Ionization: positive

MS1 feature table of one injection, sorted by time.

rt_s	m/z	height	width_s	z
980	640.276	1.1e2	4	-
980	453.411	9.6e1	4	-
980	671.269	8.9e1	4	-
980	377.296	8.0e1	3	-
980	643.579	7.6e1	5	-
980	637.642	7.4e1	11	-
980	638.267	6.8e1	4	-
980	663.210	5.6e1	4	-
980	500.512	5.4e1	10	-
980	790.578	5.0e1	6	-
980	693.694	3.7e1	6	-
980	399.311	9.9e1	5	-
980	622.272	9.4e1	4	-
980	611.632	7.0e1	6	-
980	621.270	6.8e1	4	3
980	427.388	6.2e1	5	-
980	706.715	6.1e1	7	-
980	486.493	4.7e1	2	-
981	569.572	1.1e2	6	-
981	668.585	8.2e1	3	-
981	568.464	7.9e1	7	-
981	555.443	7.3e1	3	-
981	498.495	1.6e2	9	-
981	598.518	1.4e2	15	-
981	481.439	1.2e2	4	-
981	502.432	1.0e2	12	-
981	474.399	8.2e1	5	-
981	469.362	7.1e1	3	-
982	628.564	1.5e2	4	-
982	547.487	1.3e2	6	-
982	920.682	1.3e2	6	1
982	645.603	7.9e1	11	-
982	926.622	7.8e1	5	-
982	554.442	6.2e1	4	-
982	389.286	6.0e1	26	-
982	402.295	5.3e1	31	-
982	750.612	4.5e1	5	-
982	517.435	1.3e2	8	-
982	476.413	1.1e2	8	-
982	633.597	1.1e2	14	-
982	877.654	9.7e1	6	1
982	470.467	9.4e1	11	-
982	641.555	8.9e1	3	-
982	686.644	8.5e1	6	-
982	542.557	8.0e1	11	-
982	686.514	6.4e1	3	-
982	412.384	6.0e1	14	-
982	719.531	5.7e1	4	-
982	365.287	5.4e1	4	-
982	428.420	4.9e1	6	-
982	413.382	4.4e1	6	-
983	581.580	1.6e2	4	-
983	656.576	1.5e2	7	-
983	575.523	1.4e2	5	-
983	881.605	1.3e2	7	1
983	335.278	1.2e2	16	-
983	597.499	1.1e2	21	-
983	423.360	1.1e2	2	-
983	488.408	1.1e2	8	-
983	367.307	8.6e1	11	-
983	624.532	7.4e1	4	-
983	556.582	7.1e1	6	-
983	583.491	6.8e1	9	-
983	352.303	5.3e1	5	-
983	610.615	1.4e2	19	-
983	441.361	1.4e2	10	1
983	530.465	1.2e2	5	-
983	647.609	1.2e2	9	-
983	595.477	6.7e1	5	-
983	584.604	5.8e1	5	-
983	149.028	4.4e1	11	-
984	595.593	1.2e2	4	-
984	527.428	1.2e2	25	-
984	746.558	9.0e1	51	-
984	672.635	8.5e1	6	-
984	460.384	7.9e1	8	-
984	471.364	7.4e1	10	-
984	846.652	7.1e1	5	-
984	368.312	6.0e1	7	-
984	499.497	5.8e1	6	-
984	396.341	1.4e2	6	-
984	644.595	1.3e2	5	-
984	617.474	7.5e1	5	-
984	623.527	7.4e1	6	-
984	702.681	6.5e1	11	-
984	645.495	6.2e1	4	-
984	409.357	6.1e1	9	-
984	313.241	5.6e1	10	-
984	420.360	5.4e1	4	-
984	853.560	5.3e1	7	-
984	217.106	5.1e1	7	-
984	382.339	4.5e1	13	-
985	571.470	1.5e2	14	-
985	465.402	1.4e2	7	-
985	447.361	1.4e2	10	-
985	490.431	1.3e2	17	-
985	655.556	1.0e2	6	-
985	439.397	9.8e1	4	-
985	652.666	9.1e1	8	-
985	313.238	6.0e1	16	-
985	718.697	5.7e1	4	-
985	353.293	5.1e1	6	-
985	816.618	4.2e1	6	-
985	837.586	1.6e2	7	1
985	438.388	1.6e2	36	-
985	445.327	1.6e2	6	-
985	529.426	1.5e2	5	-
985	503.420	1.2e2	8	-
985	470.461	1.0e2	16	-
985	726.626	8.9e1	5	-
985	692.685	8.7e1	5	-
985	433.351	7.7e1	43	-
985	511.397	6.9e1	5	-
985	687.649	4.7e1	4	-
985	385.289	4.6e1	3	-
986	793.554	1.6e2	6	-
986	589.536	1.4e2	16	-
986	481.444	1.2e2	9	-
986	541.437	9.0e1	7	-
986	704.676	8.1e1	4	-
986	485.486	4.5e1	5	-
986	584.502	1.5e2	7	-
986	642.581	1.4e2	10	-
986	664.651	1.4e2	9	-
986	730.455	1.2e2	4	-
986	556.571	7.6e1	12	-
986	639.654	5.7e1	4	-
986	102.092	5.3e1	6	-
986	378.306	5.0e1	11	-
986	803.615	4.7e1	4	-
986	497.381	4.6e1	5	-
986	760.559	4.2e1	6	-
986	406.340	3.8e1	5	-
986	486.499	3.7e1	7	-
987	612.529	1.6e2	9	-
987	555.563	9.9e1	10	-
987	486.396	8.3e1	29	-
987	474.395	8.0e1	7	-
987	747.559	6.4e1	6	-
987	431.333	4.9e1	8	-
987	613.518	1.4e2	5	-
987	497.474	1.1e2	13	-
987	488.405	9.9e1	5	-
987	425.377	9.6e1	39	-
987	397.339	7.8e1	22	-
987	666.563	6.7e1	4	-
987	403.307	4.3e1	6	-
988	493.440	1.4e2	14	-
988	650.646	1.4e2	7	-
988	557.464	1.2e2	7	-
988	583.589	9.4e1	16	-
988	758.594	8.7e1	14	-
988	583.475	8.6e1	6	-
988	434.372	7.2e1	20	-
988	426.396	7.1e1	5	-
988	765.520	6.9e1	8	-
988	381.320	6.8e1	11	-
988	697.580	6.5e1	6	-
988	706.706	5.0e1	4	-
988	662.638	1.3e2	7	-
988	583.494	8.1e1	4	-
988	540.440	8.0e1	6	-
988	661.625	6.5e1	5	-
988	429.318	6.4e1	14	-
988	924.255	6.1e1	10	-
988	759.585	5.5e1	7	-
988	402.300	5.0e1	5	-
989	491.423	1.3e2	14	-
989	512.413	1.3e2	21	-
989	487.383	1.3e2	4	-
989	559.484	1.2e2	7	-
989	640.574	1.2e2	13	-
989	658.620	1.1e2	15	-
989	423.359	1.1e2	6	-
989	439.387	1.0e2	6	-
989	669.567	8.0e1	8	-
989	751.517	6.2e1	4	-
989	720.698	5.6e1	7	-
989	680.583	5.5e1	4	-
989	369.325	5.3e1	5	-
989	405.313	4.7e1	8	-
989	714.685	4.0e1	5	-
989	705.512	1.5e2	8	1
989	498.398	1.4e2	12	-
989	619.583	1.4e2	15	-
989	583.599	8.3e1	4	-
989	790.593	7.9e1	4	1
989	725.639	4.9e1	3	-
989	766.676	3.6e1	3	-
990	449.373	1.3e2	5	-
990	511.491	1.2e2	8	-
990	513.413	1.1e2	10	-
990	721.481	6.6e1	4	-
990	513.520	5.7e1	7	-
990	336.290	4.6e1	5	-
990	504.448	1.5e2	21	-
990	645.596	7.9e1	5	-
990	457.346	6.3e1	8	-
990	389.283	6.1e1	15	-
990	392.304	6.1e1	5	-
990	363.291	5.8e1	4	-
990	925.263	5.3e1	9	-
990	458.359	4.8e1	4	-
990	383.329	3.7e1	5	-
991	519.459	1.3e2	26	-
991	627.546	1.1e2	6	-
991	690.667	1.0e2	7	-
991	411.363	9.0e1	4	-
991	439.394	8.9e1	6	-
991	623.625	8.3e1	10	-
991	500.411	7.4e1	12	-
991	556.583	6.3e1	4	-
991	611.628	5.1e1	5	-
991	458.367	4.7e1	5	-
991	561.505	1.5e2	16	-
991	525.513	1.3e2	8	-
991	498.501	1.2e2	2	1
991	380.324	9.8e1	14	-
991	371.285	6.0e1	4	-
991	514.532	5.0e1	12	-
991	705.695	4.5e1	3	-
991	428.411	4.3e1	6	-
992	661.486	1.5e2	2	-
992	581.576	1.4e2	5	-
992	684.595	1.3e2	7	-
992	599.514	1.2e2	9	-
992	678.675	1.1e2	6	-
992	515.422	1.1e2	8	-
992	597.495	9.4e1	5	-
992	651.632	9.3e1	3	-
992	555.554	9.1e1	6	-
992	637.630	9.1e1	14	-
992	735.444	8.5e1	4	1
992	695.575	6.1e1	6	-
992	291.253	6.1e1	6	-
992	713.619	5.6e1	3	-
992	527.539	5.4e1	4	-
992	767.521	5.0e1	4	-
992	926.250	4.2e1	7	-
992	553.537	1.4e2	4	-
992	491.415	1.4e2	7	-
992	575.523	1.4e2	12	-
992	726.616	1.1e2	9	-
992	393.319	8.2e1	27	-
992	553.425	6.8e1	5	-
992	637.538	6.3e1	8	-
992	511.390	5.8e1	9	-
992	772.591	3.4e1	5	-
993	658.507	1.6e2	10	-
993	547.489	1.4e2	8	-
993	503.415	1.3e2	6	-
993	614.179	1.3e2	7	-
993	671.564	1.2e2	4	-
993	638.648	1.0e2	8	-
993	641.552	1.0e2	7	-
993	483.455	9.1e1	6	-
993	649.641	7.3e1	3	-
993	731.564	6.8e1	3	-
993	654.207	6.2e1	8	1
993	633.437	5.2e1	3	-
993	644.480	4.4e1	4	-
993	149.025	3.8e1	4	-
993	379.305	1.4e2	51	-
993	533.465	1.3e2	4	-
993	698.609	1.1e2	3	-
993	583.487	1.0e2	6	-
993	582.476	9.8e1	6	-
993	394.340	7.9e1	9	-
993	471.364	7.0e1	14	-
993	716.692	6.6e1	8	-
993	353.286	5.5e1	7	-
993	405.320	4.5e1	8	-
994	617.463	1.4e2	11	-
994	627.525	1.4e2	7	-
994	684.585	1.3e2	4	-
994	615.171	7.6e1	6	-
994	705.680	5.0e1	4	-
994	442.432	4.8e1	10	-
994	669.192	1.3e2	5	-
994	571.466	1.2e2	4	-
994	680.645	1.0e2	7	-
994	456.447	5.7e1	6	-
995	489.384	1.6e2	6	-
995	568.583	1.4e2	3	-
995	584.496	1.4e2	6	-
995	505.445	1.3e2	10	-
995	531.460	9.8e1	4	-
995	596.497	9.8e1	13	-
995	555.443	9.4e1	13	-
995	610.513	7.9e1	4	-
995	460.373	7.3e1	9	-
995	533.368	6.9e1	16	-
995	554.442	6.4e1	5	-
995	716.548	5.9e1	7	-
995	700.193	5.6e1	3	-
995	653.672	4.2e1	4	-
995	674.502	4.1e1	7	-
995	432.351	3.4e1	3	-
995	498.393	1.2e2	6	-
995	672.624	1.0e2	6	-
995	635.612	1.0e2	6	-
995	423.362	9.7e1	3	-
995	649.626	8.8e1	4	-
995	660.495	7.1e1	4	-
995	790.599	6.7e1	5	-
995	665.666	6.3e1	7	-
995	345.247	6.2e1	5	-
995	217.108	6.1e1	31	-
995	500.418	5.8e1	4	-
995	747.573	5.8e1	5	-
995	382.336	5.4e1	3	-
995	353.291	3.9e1	11	-
995	195.125	3.7e1	4	-
996	466.426	1.6e2	11	-
996	650.636	1.5e2	10	-
996	488.403	9.5e1	4	-
996	655.573	8.7e1	5	-
996	683.567	8.3e1	4	-
996	574.424	7.3e1	5	-
996	672.524	6.6e1	8	-
996	420.361	5.4e1	4	-
996	627.201	4.2e1	6	-
996	773.598	3.7e1	8	-
996	577.541	1.5e2	4	-
996	644.600	1.5e2	11	-
996	445.329	1.4e2	8	-
996	668.583	1.1e2	8	1
996	617.575	1.1e2	12	-
996	583.475	8.0e1	6	-
996	746.562	7.3e1	5	-
996	377.295	7.2e1	5	-
996	422.373	7.2e1	4	-
996	457.354	6.9e1	8	-
996	417.313	5.1e1	12	-
997	624.626	1.3e2	15	-
997	513.417	1.1e2	11	-
997	448.381	9.3e1	9	-
997	380.317	8.9e1	6	-
997	367.305	7.4e1	4	-
997	727.611	7.4e1	6	-
997	802.627	4.8e1	6	-
997	787.284	4.8e1	2	-
997	744.579	1.3e2	14	-
997	629.549	1.1e2	5	-
998	379.304	1.4e2	38	-
998	517.438	1.2e2	14	-
998	449.383	1.1e2	2	-
998	623.614	9.8e1	5	-
998	690.670	9.6e1	7	-
998	639.536	8.5e1	2	-
998	697.569	7.4e1	5	-
998	553.443	6.6e1	6	-
998	542.562	6.0e1	5	-
998	679.683	5.7e1	4	-
998	789.596	5.6e1	4	-
998	832.641	5.0e1	3	-
999	701.562	9.7e1	7	-
999	486.391	9.7e1	12	-
999	439.387	9.6e1	8	-
999	746.575	9.2e1	4	-
999	649.639	7.8e1	4	-
999	408.355	7.7e1	20	-
999	600.452	7.0e1	3	-
999	644.484	5.9e1	2	-
999	718.702	4.7e1	5	-
999	670.587	1.4e2	8	-
999	357.263	1.2e2	51	-
999	453.403	1.1e2	9	-
999	488.413	1.0e2	19	-
999	633.611	9.7e1	4	-
999	710.635	6.7e1	10	-
999	749.546	6.3e1	3	-
999	420.364	6.2e1	10	-
999	385.294	5.7e1	5	-
999	409.353	5.4e1	6	-
1000	804.547	1.5e2	3	-
1000	436.384	1.4e2	22	-
1000	467.416	1.1e2	5	-
1000	627.536	9.6e1	5	-
1000	397.334	8.5e1	3	-
1000	711.592	6.5e1	5	-
1000	798.591	6.3e1	3	-
1000	678.661	1.3e2	5	-
1000	476.411	1.1e2	13	-
1000	261.150	1.1e2	4	-
1000	475.391	1.1e2	34	-
1000	429.246	1.0e2	3	-
1000	415.294	1.0e2	5	-
1000	426.399	8.4e1	8	-
1000	661.501	8.1e1	2	-
1000	688.515	6.8e1	8	-
1000	695.580	6.7e1	5	-
1000	793.569	5.4e1	4	-
1000	458.361	4.6e1	8	-
1000	528.548	4.6e1	4	-
1001	726.625	7.9e1	4	-
1001	470.467	7.6e1	8	-
1001	689.672	5.2e1	5	-
1001	638.634	1.6e2	8	-
1001	487.380	1.4e2	15	-
